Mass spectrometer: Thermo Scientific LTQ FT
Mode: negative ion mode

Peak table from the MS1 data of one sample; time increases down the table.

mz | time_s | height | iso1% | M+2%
425.005 | 497 | 1.9e3 | - | -
427.002 | 497 | 1.5e3 | - | -
405.003 | 497 | 8.6e2 | - | -
819.433 | 499 | 6.2e3 | 43 | -
288.997 | 499 | 4.9e3 | - | -
455.042 | 499 | 4.2e3 | - | -
448.984 | 499 | 4.0e3 | - | -
385.099 | 499 | 3.7e3 | - | -
405.029 | 499 | 2.4e3 | - | -
441.026 | 499 | 2.0e3 | - | -
334.993 | 499 | 1.9e3 | - | -
592.102 | 499 | 1.7e3 | - | -
591.024 | 499 | 1.6e3 | - | -
262.994 | 499 | 1.2e3 | - | -
303.003 | 499 | 1.2e3 | - | -
401.034 | 499 | 1.1e3 | - | -
586.173 | 499 | 1.0e3 | - | -
1057.347 | 499 | 9.8e2 | - | -
690.987 | 499 | 9.5e2 | - | -
569.031 | 499 | 9.1e2 | - | -
449.975 | 499 | 7.7e2 | - | -
435.019 | 502 | 3.9e3 | - | -
471.016 | 502 | 3.0e3 | - | -
647.070 | 502 | 2.3e3 | - | -
462.961 | 502 | 2.2e3 | - | -
547.152 | 502 | 2.1e3 | - | -
1041.643 | 502 | 1.8e3 | 70 | -
324.985 | 502 | 1.6e3 | - | -
457.000 | 502 | 1.6e3 | - | -
663.047 | 502 | 1.6e3 | - | -
356.975 | 502 | 1.4e3 | - | -
463.990 | 502 | 1.3e3 | - | -
378.966 | 502 | 1.1e3 | - | -
420.977 | 502 | 9.6e2 | - | -
475.068 | 502 | 8.5e2 | - | -
576.128 | 504 | 4.7e3 | 28 | -
464.958 | 504 | 2.0e3 | - | -
356.984 | 504 | 1.1e3 | - | -
675.013 | 504 | 1.1e3 | - | -
432.972 | 504 | 1.0e3 | - | -
492.998 | 504 | 8.2e2 | - | -
273.023 | 507 | 9.5e3 | - | -
446.987 | 507 | 6.1e3 | 19 | -
697.213 | 507 | 2.1e3 | - | -
162.954 | 507 | 2.0e3 | - | -
288.988 | 507 | 1.3e3 | - | -
160.957 | 509 | 3.1e3 | - | -
841.416 | 509 | 9.4e2 | - | -
174.956 | 509 | 8.9e2 | - | -
340.959 | 509 | 8.1e2 | - | -
508.957 | 509 | 8.0e2 | - | -
477.025 | 509 | 7.6e2 | - | -
449.988 | 509 | 7.5e2 | - | -
1147.697 | 512 | 5.7e3 | 28 | -
943.316 | 512 | 3.0e3 | - | -
207.060 | 512 | 2.5e3 | - | -
310.979 | 512 | 2.2e3 | - | -
678.096 | 512 | 2.1e3 | - | -
1213.677 | 512 | 1.6e3 | - | -
959.290 | 512 | 1.1e3 | - | -
290.088 | 512 | 1.0e3 | - | -
829.321 | 512 | 1.0e3 | - | -
303.952 | 512 | 9.7e2 | - | -
426.134 | 512 | 9.4e2 | - | -
743.356 | 512 | 8.8e2 | - | -
1136.665 | 512 | 7.5e2 | - | -
446.071 | 512 | 7.5e2 | - | -
619.173 | 514 | 2.5e3 | - | -
295.005 | 514 | 2.1e3 | - | -
865.300 | 514 | 1.7e3 | - | -
219.966 | 514 | 1.5e3 | - | -
442.926 | 514 | 9.2e2 | - | -
309.023 | 514 | 7.9e2 | - | -
162.954 | 516 | 1.9e3 | - | -
356.934 | 516 | 8.2e2 | - | -
322.123 | 516 | 7.7e2 | - | -
552.099 | 519 | 4.9e3 | 17 | -
574.081 | 519 | 2.1e3 | - | -
414.044 | 519 | 1.7e3 | - | -
566.026 | 519 | 9.3e2 | - | -
568.022 | 519 | 8.2e2 | - | -
394.108 | 521 | 6.4e3 | - | -
727.383 | 521 | 2.4e3 | - | -
266.965 | 521 | 2.2e3 | - | -
401.023 | 521 | 1.7e3 | - | -
392.062 | 521 | 1.6e3 | - | -
242.944 | 521 | 9.7e2 | - | -
695.166 | 521 | 9.2e2 | - | -
468.969 | 521 | 7.8e2 | - | -
286.950 | 524 | 5.3e3 | - | -
590.055 | 524 | 1.7e3 | - | -
350.098 | 524 | 7.9e2 | - | -
1051.293 | 524 | 7.5e2 | - | -
416.090 | 526 | 5.9e3 | 17 | -
264.968 | 526 | 3.1e3 | - | -
432.064 | 526 | 2.0e3 | - | -
944.319 | 526 | 1.1e3 | - | -
484.078 | 526 | 1.0e3 | - | -
592.052 | 526 | 9.9e2 | - | -
370.911 | 526 | 9.9e2 | - | -
221.963 | 526 | 8.9e2 | - | -
540.055 | 530 | 2.0e3 | - | -
649.367 | 530 | 1.2e3 | - | -
372.908 | 530 | 8.6e2 | - | -
337.078 | 532 | 4.0e3 | - | -
568.073 | 532 | 2.8e3 | - | -
730.091 | 532 | 1.8e3 | - | -
460.914 | 532 | 1.1e3 | - | -
350.917 | 532 | 1.1e3 | - | -
444.091 | 532 | 8.9e2 | - | -
288.947 | 535 | 3.2e3 | - | -
570.069 | 535 | 2.2e3 | - | -
348.920 | 535 | 1.7e3 | - | -
304.921 | 535 | 1.4e3 | - | -
462.911 | 535 | 1.4e3 | - | -
395.112 | 535 | 1.3e3 | - | -
833.359 | 535 | 1.3e3 | - | -
304.113 | 535 | 1.1e3 | - | -
728.274 | 535 | 9.9e2 | - | -
728.386 | 535 | 9.1e2 | - | -
835.358 | 535 | 8.4e2 | - | -
683.166 | 544 | 6.3e3 | - | -
981.112 | 545 | 1.0e4 | - | -
865.070 | 545 | 9.2e3 | - | -
599.032 | 545 | 7.4e3 | - | -
997.080 | 545 | 6.1e3 | - | -
673.042 | 547 | 7.8e3 | - | -
841.994 | 547 | 7.5e3 | - | -
997.445 | 547 | 6.6e3 | - | -
644.090 | 547 | 6.1e3 | - | -
649.968 | 547 | 4.8e3 | - | -
179.056 | 547 | 3.9e3 | - | -
807.059 | 547 | 3.8e3 | - | -
1003.093 | 549 | 9.5e3 | - | -
849.021 | 549 | 8.3e3 | - | -
650.990 | 549 | 5.1e3 | - | -
825.081 | 551 | 3.8e3 | - | -
656.997 | 551 | 3.2e3 | - | -
502.997 | 551 | 2.4e3 | - | -
627.054 | 551 | 2.2e3 | - | -
642.001 | 552 | 4.3e3 | 60 | -
841.046 | 552 | 4.0e3 | - | -
847.066 | 552 | 2.6e3 | - | -
464.962 | 552 | 2.0e3 | - | -
663.983 | 552 | 2.0e3 | 55 | -
649.010 | 552 | 1.7e3 | - | -
321.083 | 552 | 1.4e3 | - | -
331.028 | 554 | 6.7e3 | - | -
863.037 | 554 | 2.8e3 | - | -
553.037 | 554 | 2.7e3 | - | -
432.972 | 554 | 2.3e3 | - | -
877.049 | 554 | 2.1e3 | - | -
421.021 | 554 | 2.0e3 | - | -
671.013 | 554 | 1.7e3 | - | -
839.099 | 554 | 1.4e3 | - | -
641.072 | 554 | 1.1e3 | - | -
345.044 | 556 | 8.1e3 | - | -
441.027 | 556 | 7.5e3 | - | -
641.052 | 556 | 6.9e3 | 25 | -
663.046 | 556 | 6.0e3 | 27 | -
449.974 | 556 | 3.8e3 | - | -
562.112 | 556 | 2.8e3 | - | -
361.018 | 556 | 2.5e3 | - | -
861.079 | 556 | 1.7e3 | - | -
731.416 | 556 | 1.7e3 | - | -
573.069 | 556 | 1.6e3 | - | -
463.009 | 556 | 1.5e3 | - | -
657.025 | 556 | 1.5e3 | - | -
356.060 | 556 | 1.4e3 | - | -
685.029 | 556 | 1.2e3 | - | -
407.014 | 556 | 1.1e3 | - | -
411.078 | 558 | 7.8e3 | 19 | -
554.146 | 558 | 4.7e3 | - | -
457.000 | 558 | 4.4e3 | - | -
625.088 | 558 | 4.2e3 | 33 | -
173.009 | 558 | 2.4e3 | - | -
492.184 | 558 | 2.1e3 | - | -
639.104 | 558 | 1.8e3 | - | -
891.068 | 558 | 1.7e3 | - | -
869.078 | 558 | 1.5e3 | - | -
875.096 | 558 | 1.3e3 | - | -
435.037 | 558 | 1.1e3 | - | -
383.000 | 558 | 8.5e2 | - | -
654.980 | 558 | 7.7e2 | - | -
819.433 | 560 | 7.5e3 | - | -
425.005 | 560 | 1.8e3 | - | -
669.052 | 560 | 1.7e3 | - | -
660.997 | 560 | 1.2e3 | - | -
565.049 | 560 | 8.2e2 | - | -
1035.366 | 562 | 6.3e3 | 53 | 21
677.061 | 562 | 3.8e3 | - | -
471.016 | 562 | 3.2e3 | - | -
450.982 | 562 | 1.6e3 | - | -
1057.350 | 562 | 1.2e3 | - | -
451.032 | 562 | 1.0e3 | - | -
679.005 | 562 | 9.6e2 | - | -
350.917 | 562 | 9.1e2 | - | -
661.086 | 565 | 7.2e3 | 28 | -
655.068 | 565 | 4.3e3 | 24 | -
160.957 | 565 | 2.9e3 | - | -
463.990 | 565 | 2.2e3 | - | -
356.976 | 565 | 1.7e3 | - | -
303.952 | 565 | 1.5e3 | - | -
405.049 | 565 | 1.1e3 | - | -
306.944 | 565 | 9.0e2 | - | -
455.042 | 567 | 6.4e3 | 15 | -
288.997 | 567 | 3.9e3 | - | -
820.437 | 567 | 2.9e3 | 31 | -
334.994 | 567 | 2.4e3 | - | -
341.010 | 567 | 1.6e3 | - | -
675.013 | 567 | 1.4e3 | - | -
555.149 | 567 | 1.4e3 | - | -
356.984 | 567 | 1.3e3 | - | -
683.068 | 567 | 1.2e3 | - | -
477.025 | 567 | 1.2e3 | - | -
841.415 | 567 | 8.6e2 | - | -
295.005 | 569 | 2.5e3 | - | -
450.037 | 569 | 2.1e3 | - | -
310.979 | 569 | 1.6e3 | - | -
495.031 | 569 | 1.6e3 | - | -
385.099 | 569 | 1.3e3 | - | -
324.985 | 569 | 1.3e3 | - | -
233.103 | 569 | 1.2e3 | - | -
517.013 | 569 | 1.2e3 | - | -
508.958 | 569 | 1.1e3 | - | -
492.998 | 569 | 1.1e3 | - | -
249.000 | 569 | 1.1e3 | - | -
468.969 | 569 | 1.0e3 | - | -
690.989 | 569 | 9.3e2 | - | -
804.153 | 569 | 7.6e2 | - | -
435.064 | 571 | 1.6e3 | - | -
262.994 | 571 | 1.1e3 | - | -
226.065 | 571 | 1.1e3 | - | -
378.967 | 571 | 8.7e2 | - | -
446.987 | 574 | 7.9e3 | 16 | 62
449.131 | 574 | 6.9e3 | - | -
576.128 | 574 | 6.0e3 | 27 | -
609.169 | 574 | 4.4e3 | - | -
462.961 | 574 | 2.4e3 | - | -
592.102 | 574 | 2.1e3 | - | -
403.125 | 574 | 1.6e3 | - | -
677.009 | 574 | 9.2e2 | - | -
437.025 | 576 | 2.8e3 | - | -
438.932 | 576 | 1.9e3 | - | -
459.008 | 576 | 1.5e3 | - | -
443.042 | 576 | 1.3e3 | - | -
450.952 | 576 | 1.1e3 | - | -
632.983 | 576 | 1.1e3 | - | -
377.013 | 576 | 9.6e2 | - | -
977.362 | 579 | 7.3e3 | 38 | -
391.029 | 579 | 6.5e3 | - | -
215.017 | 579 | 6.5e3 | - | -
333.023 | 579 | 6.0e3 | - | -
761.428 | 579 | 5.9e3 | 39 | -
295.067 | 579 | 5.9e3 | - | -
147.030 | 579 | 5.4e3 | - | -
327.093 | 579 | 5.2e3 | - | -
1247.723 | 579 | 5.1e3 | 75 | 25
545.074 | 579 | 4.9e3 | - | -
361.039 | 579 | 4.0e3 | - | -
379.020 | 579 | 3.6e3 | - | -
385.037 | 579 | 3.4e3 | - | -
276.988 | 579 | 3.4e3 | - | -
397.037 | 579 | 3.4e3 | - | -
561.050 | 579 | 3.2e3 | - | -
539.057 | 579 | 3.2e3 | - | -
464.099 | 579 | 2.5e3 | - | -
230.991 | 579 | 2.4e3 | - | -
193.035 | 579 | 2.1e3 | - | -
619.056 | 579 | 2.0e3 | - | -
413.011 | 579 | 1.9e3 | - | -
617.007 | 579 | 1.8e3 | - | -
401.011 | 579 | 1.6e3 | - | -
405.984 | 579 | 1.5e3 | - | -
1321.656 | 579 | 1.2e3 | - | -
583.032 | 579 | 1.1e3 | - | -
583.046 | 579 | 1.0e3 | - | -
589.064 | 579 | 9.9e2 | - | -
579.157 | 579 | 9.6e2 | - | -
357.090 | 579 | 8.5e2 | - | -
395.081 | 579 | 8.1e2 | - | -
388.982 | 581 | 8.1e3 | - | -
496.140 | 581 | 6.8e3 | 24 | -
367.000 | 581 | 6.5e3 | - | -
390.979 | 581 | 4.6e3 | - | -
368.997 | 581 | 4.4e3 | - | -
603.080 | 581 | 2.9e3 | 34 | -
487.069 | 581 | 2.7e3 | - | -
597.063 | 581 | 2.5e3 | - | -
481.052 | 581 | 2.3e3 | - | -
528.166 | 581 | 2.1e3 | - | -
283.005 | 581 | 2.0e3 | - | -
404.956 | 581 | 1.9e3 | - | -
559.001 | 581 | 1.7e3 | - | -
406.953 | 581 | 1.7e3 | - | -
534.096 | 581 | 1.6e3 | - | -
619.005 | 581 | 1.5e3 | - | -
391.020 | 581 | 1.4e3 | - | -
344.975 | 581 | 1.1e3 | - | -
561.036 | 581 | 1.1e3 | - | -
560.998 | 581 | 9.9e2 | - | -
610.990 | 581 | 9.8e2 | - | -
383.021 | 581 | 9.5e2 | - | -
243.018 | 581 | 8.9e2 | - | -
345.083 | 581 | 8.0e2 | - | -
629.025 | 581 | 7.3e2 | - | -
518.122 | 583 | 4.9e3 | 25 | -
447.007 | 583 | 1.3e3 | - | -
525.183 | 586 | 6.8e3 | - | -
583.189 | 586 | 6.5e3 | - | -
378.098 | 586 | 3.0e3 | - | -
641.195 | 586 | 2.3e3 | - | -
597.116 | 586 | 2.2e3 | - | -
599.113 | 586 | 1.7e3 | - | -
298.979 | 586 | 1.4e3 | - | -
221.963 | 586 | 1.1e3 | - | -
413.122 | 586 | 1.1e3 | - | -
491.139 | 588 | 1.8e3 | - | -
1051.293 | 588 | 8.5e2 | - | -
829.322 | 590 | 9.9e2 | - | -
401.023 | 595 | 1.4e3 | - | -
994.405 | 598 | 7.5e2 | - | -
833.360 | 601 | 1.9e3 | - | -
496.125 | 601 | 1.6e3 | - | -
835.358 | 601 | 1.2e3 | 48 | -
959.290 | 601 | 1.1e3 | - | -
350.098 | 604 | 1.0e3 | - | -
1319.656 | 604 | 8.3e2 | 92 | -
1213.679 | 607 | 1.9e3 | - | -
444.091 | 607 | 1.4e3 | - | -
1042.647 | 607 | 1.3e3 | - | -
310.931 | 607 | 8.8e2 | - | -
349.106 | 609 | 4.0e3 | - | -
323.135 | 609 | 1.9e3 | - | -
399.026 | 609 | 1.8e3 | - | -
478.061 | 609 | 1.7e3 | - | -
232.059 | 609 | 1.3e3 | - | -
290.944 | 609 | 9.1e2 | - | -
226.065 | 609 | 8.3e2 | - | -
590.055 | 612 | 2.3e3 | - | -
302.924 | 612 | 2.0e3 | - | -
356.934 | 612 | 1.4e3 | - | -
1135.663 | 612 | 1.4e3 | 67 | 44
294.030 | 612 | 9.2e2 | - | -
743.358 | 612 | 8.9e2 | - | -
387.115 | 612 | 8.5e2 | - | -
406.061 | 612 | 8.0e2 | - | -
416.090 | 615 | 8.2e3 | 20 | -
697.173 | 615 | 5.5e3 | 25 | -
568.073 | 615 | 3.6e3 | 32 | 72
160.957 | 615 | 3.5e3 | - | -
380.129 | 615 | 2.6e3 | - | -
354.937 | 615 | 2.4e3 | - | -
348.920 | 615 | 2.4e3 | - | -
462.911 | 615 | 2.2e3 | - | -
432.064 | 615 | 1.9e3 | - | -
484.078 | 615 | 1.8e3 | - | -
460.914 | 615 | 1.7e3 | - | -
649.367 | 615 | 1.4e3 | 43 | -
1214.683 | 615 | 1.4e3 | 46 | -
464.908 | 615 | 1.1e3 | - | -
651.167 | 615 | 1.1e3 | - | -
713.149 | 615 | 8.7e2 | - | -
372.908 | 615 | 8.3e2 | - | -
719.196 | 615 | 7.8e2 | - | -
286.950 | 618 | 6.9e3 | - | -
727.384 | 618 | 3.4e3 | 37 | -
943.317 | 618 | 3.3e3 | 41 | -
661.405 | 618 | 1.7e3 | - | -
592.051 | 618 | 1.6e3 | - | -
242.944 | 618 | 1.3e3 | - | -
174.956 | 618 | 1.1e3 | - | -
293.049 | 618 | 1.1e3 | - | -
416.908 | 618 | 9.4e2 | - | -
288.947 | 621 | 5.0e3 | - | -
350.917 | 621 | 1.9e3 | - | -
370.911 | 621 | 1.2e3 | - | -
1049.293 | 624 | 1.5e3 | - | -
304.921 | 624 | 1.3e3 | - | -
384.079 | 624 | 1.2e3 | - | -
314.950 | 624 | 1.1e3 | - | -
316.948 | 624 | 9.4e2 | - | -
207.060 | 626 | 3.3e3 | - | -
728.275 | 626 | 1.3e3 | - | -
866.303 | 626 | 1.2e3 | - | -
710.264 | 626 | 9.5e2 | - | -
878.336 | 626 | 8.5e2 | - | -
180.973 | 626 | 8.3e2 | - | -
378.966 | 629 | 9.5e2 | - | -
362.992 | 629 | 9.5e2 | - | -
295.005 | 631 | 3.9e3 | - | -
462.961 | 631 | 2.1e3 | - | -
450.981 | 631 | 1.2e3 | - | -
576.127 | 634 | 8.0e3 | 29 | -
288.997 | 634 | 5.3e3 | - | -
1306.729 | 634 | 1.5e3 | - | -
690.988 | 634 | 1.4e3 | - | -
471.015 | 636 | 7.7e3 | - | -
683.067 | 636 | 6.7e3 | 32 | -
419.044 | 636 | 5.7e3 | - | -
